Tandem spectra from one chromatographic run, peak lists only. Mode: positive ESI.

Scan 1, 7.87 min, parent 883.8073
| m/z | rel. int. |
|---|---|
| 70.0646 | 7 |
| 173.1279 | 10 |
| 226.1183 | 16 |
| 340.1601 | 23 |
| 344.1809 | 27 |
| 453.2460 | 12 |
| 883.8065 | 100 |

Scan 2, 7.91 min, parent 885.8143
| m/z | rel. int. |
|---|---|
| 70.0647 | 11 |
| 173.1292 | 14 |
| 226.1183 | 21 |
| 229.1556 | 11 |
| 344.1807 | 29 |
| 453.2448 | 13 |
| 817.4329 | 5 |
| 883.8053 | 100 |
| 885.8123 | 53 |

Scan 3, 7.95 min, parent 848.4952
| m/z | rel. int. |
|---|---|
| 70.0647 | 9 |
| 148.0602 | 5 |
| 245.1132 | 100 |
| 344.1813 | 6 |
| 583.3245 | 8 |
| 845.9500 | 14 |

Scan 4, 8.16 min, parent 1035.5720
| m/z | rel. int. |
|---|---|
| 245.1133 | 100 |
| 344.1804 | 7 |
| 409.2461 | 5 |
| 583.3228 | 20 |
| 827.4288 | 15 |
| 1032.6005 | 13 |
| 1035.5686 | 96 |

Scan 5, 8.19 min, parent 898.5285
| m/z | rel. int. |
|---|---|
| 70.0648 | 6 |
| 227.1031 | 27 |
| 229.1537 | 5 |
| 245.1128 | 7 |
| 251.1499 | 5 |
| 344.1817 | 64 |
| 869.5621 | 10 |
| 898.5312 | 100 |

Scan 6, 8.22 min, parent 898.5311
| m/z | rel. int. |
|---|---|
| 86.0962 | 4 |
| 199.1087 | 8 |
| 227.1029 | 28 |
| 229.1195 | 5 |
| 245.1142 | 7 |
| 251.1511 | 7 |
| 344.1823 | 98 |
| 583.3262 | 10 |
| 869.5604 | 10 |
| 898.5327 | 100 |

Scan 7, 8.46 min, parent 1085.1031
| m/z | rel. int. |
|---|---|
| 227.1033 | 12 |
| 344.1822 | 94 |
| 409.2457 | 5 |
| 583.3243 | 14 |
| 926.4990 | 19 |
| 1032.6078 | 10 |
| 1085.1051 | 100 |

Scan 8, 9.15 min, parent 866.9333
| m/z | rel. int. |
|---|---|
| 156.0768 | 30 |
| 171.0746 | 58 |
| 219.1111 | 18 |
| 242.1129 | 100 |
| 260.1234 | 96 |
| 314.1449 | 47 |
| 407.1922 | 61 |

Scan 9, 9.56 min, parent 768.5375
| m/z | rel. int. |
|---|---|
| 376.2594 | 45 |
| 393.2851 | 16 |
| 398.2411 | 100 |
| 582.8580 | 3 |

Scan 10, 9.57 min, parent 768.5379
| m/z | rel. int. |
|---|---|
| 376.2599 | 45 |
| 393.2863 | 17 |
| 395.2333 | 5 |
| 398.2416 | 100 |
| 404.2383 | 3 |
| 582.8586 | 4 |

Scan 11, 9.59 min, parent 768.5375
| m/z | rel. int. |
|---|---|
| 376.2593 | 42 |
| 393.2856 | 15 |
| 395.2333 | 5 |
| 398.2411 | 100 |
| 404.2401 | 3 |
| 582.8581 | 5 |

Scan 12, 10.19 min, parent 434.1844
| m/z | rel. int. |
|---|---|
| 119.0851 | 100 |
| 124.9905 | 8 |
| 135.0800 | 25 |
| 144.0250 | 12 |
| 166.0386 | 14 |
| 185.0111 | 12 |
| 300.1120 | 19 |
| 367.1470 | 18 |
| 415.2130 | 12 |
| 434.1844 | 11 |

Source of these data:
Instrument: impact II
Sample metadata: extract: solid-phase extraction; medium: LB; time: 48 h; treatment: untreated control; run type: medium control
Title: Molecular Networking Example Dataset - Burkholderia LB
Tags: Burkholderia, ornibactin
MassIVE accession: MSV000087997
